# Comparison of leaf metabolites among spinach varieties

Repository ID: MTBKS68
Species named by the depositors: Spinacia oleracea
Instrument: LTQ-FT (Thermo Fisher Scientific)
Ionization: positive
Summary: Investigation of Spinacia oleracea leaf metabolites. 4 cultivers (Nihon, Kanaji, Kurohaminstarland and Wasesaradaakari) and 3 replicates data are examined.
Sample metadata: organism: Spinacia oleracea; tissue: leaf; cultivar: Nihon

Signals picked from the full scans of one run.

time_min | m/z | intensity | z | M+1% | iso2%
3.40 | 818.399 | 6.7e3 | - | - | -
3.40 | 308.004 | 4.4e3 | - | - | -
3.49 | 376.042 | 5.2e4 | 1 | 12 | -
3.53 | 553.596 | 4.4e4 | - | - | -
3.53 | 570.827 | 3.6e4 | - | - | -
3.53 | 304.637 | 1.6e4 | - | - | -
3.53 | 1080.891 | 9.6e3 | - | - | -
3.53 | 551.352 | 9.2e3 | - | - | -
3.53 | 1361.768 | 8.7e3 | - | - | -
3.53 | 641.271 | 7.9e3 | - | - | -
3.53 | 810.825 | 6.0e3 | - | - | -
3.56 | 469.354 | 7.7e3 | - | - | -
3.56 | 394.323 | 5.7e3 | - | - | -
3.59 | 541.617 | 9.2e3 | - | - | -
3.59 | 405.217 | 6.7e3 | - | - | -
3.59 | 379.029 | 3.3e3 | - | - | -
3.62 | 188.020 | 1.4e4 | - | - | -
3.68 | 540.599 | 1.1e4 | - | - | -
3.68 | 394.329 | 9.2e3 | - | - | -
3.68 | 1101.736 | 7.5e3 | - | - | -
3.71 | 1081.224 | 9.4e3 | - | - | -
3.71 | 553.248 | 5.3e3 | 3 | 101 | -
3.71 | 307.994 | 3.3e3 | - | - | -
3.81 | 751.070 | 1.1e4 | - | - | -
3.81 | 405.187 | 2.9e3 | - | - | -
3.87 | 540.955 | 8.2e3 | - | - | -
3.87 | 189.020 | 5.7e3 | - | - | -
3.89 | 308.001 | 4.6e4 | 1 | 18 | 85
3.89 | 810.936 | 4.5e4 | - | - | -
3.89 | 189.018 | 2.2e4 | - | - | -
3.89 | 188.019 | 2.2e4 | - | - | -
3.89 | 810.348 | 2.1e4 | 2 | 77 | -
3.89 | 609.243 | 1.5e4 | - | - | -
3.89 | 311.995 | 1.4e4 | - | - | -
3.89 | 304.637 | 1.1e4 | - | - | -
3.89 | 1361.265 | 1.1e4 | - | - | -
3.89 | 609.311 | 1.1e4 | - | - | -
3.92 | 562.337 | 1.4e4 | - | - | -
3.92 | 305.143 | 9.4e3 | - | - | -
3.92 | 188.021 | 8.0e3 | - | - | -
3.97 | 810.816 | 5.1e3 | - | - | -
4.00 | 548.268 | 1.1e4 | - | - | -
4.02 | 540.934 | 7.9e3 | - | - | -
4.02 | 834.911 | 6.9e3 | - | - | -
4.02 | 379.031 | 5.5e3 | - | - | -
4.02 | 382.037 | 4.3e3 | - | - | -
4.05 | 553.931 | 2.0e4 | - | - | -
4.05 | 1115.557 | 1.7e4 | - | - | -
4.05 | 117.590 | 8.3e3 | - | - | -
4.05 | 1125.688 | 8.2e3 | - | - | -
4.05 | 405.205 | 7.9e3 | - | - | -
4.05 | 611.271 | 5.7e3 | - | - | -
4.08 | 1080.553 | 1.2e4 | - | - | -
4.11 | 579.271 | 9.6e3 | - | - | -
4.11 | 1360.760 | 8.0e3 | - | - | -
4.14 | 610.268 | 1.6e4 | - | - | -
4.18 | 394.332 | 7.6e3 | - | - | -
4.24 | 235.182 | 3.0e4 | - | - | -
4.27 | 309.997 | 2.9e4 | - | - | -
4.27 | 469.354 | 6.3e3 | - | - | -
4.30 | 380.038 | 1.3e4 | - | - | -
4.30 | 377.033 | 5.6e3 | - | - | -
4.30 | 1361.211 | 4.0e3 | - | - | -
4.36 | 562.838 | 1.1e4 | - | - | -
4.36 | 641.271 | 5.8e3 | - | - | -
4.40 | 379.031 | 5.1e3 | - | - | -
4.43 | 304.637 | 9.4e3 | - | - | -
4.46 | 1361.762 | 1.2e4 | - | - | -
4.46 | 394.322 | 6.7e3 | - | - | -
4.46 | 405.188 | 5.0e3 | - | - | -
4.46 | 405.456 | 4.7e3 | - | - | -
4.49 | 188.019 | 1.6e4 | - | - | -
4.49 | 541.290 | 5.4e3 | - | - | -
4.51 | 309.998 | 3.2e4 | - | - | -
4.54 | 394.312 | 8.6e3 | - | - | -
4.54 | 1219.565 | 8.4e3 | - | - | -
4.57 | 608.268 | 9.9e3 | - | - | -
4.57 | 236.177 | 4.3e3 | - | - | -
4.57 | 611.216 | 3.6e3 | - | - | -
4.62 | 189.018 | 1.8e4 | - | - | -
4.62 | 311.995 | 1.2e4 | - | - | -
4.62 | 189.019 | 8.1e3 | - | - | -
4.62 | 811.454 | 6.7e3 | - | - | -
4.62 | 405.467 | 4.0e3 | - | - | -
4.65 | 611.299 | 5.4e3 | - | - | -
4.67 | 609.230 | 5.6e3 | - | - | -
4.70 | 188.019 | 1.6e4 | - | - | -
4.73 | 309.998 | 3.6e4 | 1 | 21 | -
4.76 | 553.596 | 4.5e4 | - | - | -
4.76 | 541.616 | 1.0e4 | - | - | -
4.76 | 1380.081 | 9.7e3 | - | - | -
4.76 | 625.276 | 8.0e3 | - | - | -
4.76 | 1139.656 | 7.9e3 | - | - | -
4.79 | 235.179 | 5.0e4 | - | - | -
4.79 | 541.282 | 3.9e4 | - | - | -
4.79 | 984.315 | 1.5e4 | - | - | -
4.79 | 609.243 | 1.2e4 | - | - | -
4.79 | 540.620 | 1.2e4 | - | - | -
4.79 | 1080.887 | 1.1e4 | - | - | -
4.79 | 1101.637 | 8.4e3 | - | - | -
